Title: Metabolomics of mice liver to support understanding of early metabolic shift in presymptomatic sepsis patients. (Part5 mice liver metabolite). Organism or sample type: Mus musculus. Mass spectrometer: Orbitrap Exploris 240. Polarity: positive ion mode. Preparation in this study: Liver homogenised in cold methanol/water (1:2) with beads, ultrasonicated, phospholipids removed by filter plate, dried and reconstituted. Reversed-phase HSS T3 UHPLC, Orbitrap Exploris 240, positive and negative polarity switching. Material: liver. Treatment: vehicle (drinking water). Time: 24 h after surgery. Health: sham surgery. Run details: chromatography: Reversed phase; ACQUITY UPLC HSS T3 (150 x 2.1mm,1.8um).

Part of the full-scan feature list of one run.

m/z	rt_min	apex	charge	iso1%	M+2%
758.570	8.82	1.0e6	-	-	-
316.321	8.82	7.1e5	-	-	-
203.086	8.82	5.6e5	-	-	-
782.570	8.82	3.6e5	-	-	-
846.610	8.82	2.3e5	-	-	-
127.956	8.82	2.0e5	-	-	-
173.117	8.82	1.4e5	-	-	-
146.974	8.82	1.3e5	-	-	-
189.978	8.82	1.3e5	-	-	-
349.258	8.83	7.6e5	-	-	-
778.598	8.83	7.5e5	-	-	-
267.172	8.83	5.4e5	-	-	-
397.343	8.83	1.4e5	-	-	-
128.071	8.83	1.4e5	-	-	-
244.191	8.83	1.3e5	-	-	-
85.101	8.83	9.4e4	-	-	-
366.285	8.84	8.8e5	1	24	-
387.214	8.84	6.6e5	-	-	-
248.258	8.84	5.0e5	-	-	-
310.201	8.84	3.2e5	-	-	-
191.179	8.84	1.4e5	-	-	-
280.105	8.84	1.3e5	-	-	-
380.300	8.85	3.3e5	-	-	-
239.070	8.85	3.2e5	-	-	-
351.099	8.85	2.7e5	-	-	-
277.237	8.85	1.7e5	-	-	-
548.504	8.85	9.0e4	-	-	-
265.216	8.86	5.7e5	-	-	-
344.186	8.86	2.4e5	-	-	-
322.952	8.86	1.1e5	-	-	-
195.102	8.87	5.8e5	-	-	-
223.097	8.87	4.0e5	-	-	-
177.091	8.87	1.9e5	-	-	-
318.300	8.87	1.6e5	-	-	-
333.300	8.87	1.4e5	-	-	-
217.068	8.87	9.7e4	-	-	-
472.780	8.87	8.0e4	-	-	-
121.101	8.87	7.8e4	-	-	-
269.248	8.89	5.4e5	-	-	-
332.293	8.89	3.0e5	-	-	-
683.294	8.89	1.6e5	-	-	-
297.242	8.89	1.5e5	-	-	-
107.086	8.89	1.1e5	-	-	-
309.119	8.90	2.2e5	-	-	-
288.922	8.90	1.2e5	-	-	-
326.146	8.90	1.1e5	-	-	-
445.276	8.91	2.0e5	-	-	-
251.128	8.91	1.9e5	-	-	-
188.128	8.91	8.7e4	-	-	-
383.204	8.92	8.9e5	-	-	-
129.055	8.92	6.3e5	-	-	-
378.249	8.92	3.3e5	-	-	-
217.143	8.92	3.3e5	-	-	-
143.070	8.92	2.8e5	-	-	-
223.169	8.92	9.7e4	-	-	-
190.077	8.92	9.1e4	-	-	-
139.112	8.92	7.8e4	-	-	-
167.055	8.93	4.7e5	-	-	-
203.128	8.93	4.4e5	-	-	-
281.173	8.93	4.1e5	-	-	-
299.079	8.93	2.3e5	-	-	-
299.062	8.93	2.1e5	-	-	-
513.322	8.93	8.0e4	-	-	-
223.064	8.94	7.4e5	-	-	-
371.101	8.94	4.4e5	-	-	-
298.082	8.94	3.2e5	-	-	-
250.178	8.94	1.3e5	-	-	-
298.877	8.94	1.3e5	-	-	-
378.813	8.94	9.6e4	-	-	-
372.892	8.94	8.2e4	-	-	-
682.290	8.95	5.7e5	-	-	-
330.210	8.95	2.3e5	-	-	-
553.408	8.95	2.1e5	-	-	-
115.039	8.95	1.5e5	-	-	-
123.117	8.95	1.3e5	-	-	-
335.165	8.95	1.2e5	-	-	-
654.259	8.95	1.1e5	-	-	-
236.072	8.95	1.0e5	-	-	-
357.147	8.95	8.5e4	-	-	-
198.185	8.95	8.4e4	-	-	-
659.481	8.96	2.2e5	-	-	-
217.106	8.96	1.3e5	-	-	-
239.163	8.96	1.1e5	-	-	-
128.107	8.96	8.8e4	-	-	-
151.112	8.96	8.7e4	-	-	-
337.272	8.96	8.6e4	-	-	-
317.115	8.97	4.6e5	-	-	-
181.050	8.97	4.5e5	-	-	-
579.293	8.97	1.8e5	-	-	-
685.436	8.97	1.8e5	1	47	-
310.201	8.97	1.7e5	-	-	-
221.154	8.97	9.4e4	-	-	-
444.808	8.97	9.3e4	-	-	-
233.211	8.98	5.2e5	-	-	-
294.920	8.98	3.9e5	-	-	-
359.291	8.98	3.1e5	-	-	-
207.174	8.98	1.9e5	-	-	-
425.363	8.98	1.4e5	-	-	-
413.266	8.98	1.1e5	-	-	-
175.090	8.98	1.0e5	-	-	-
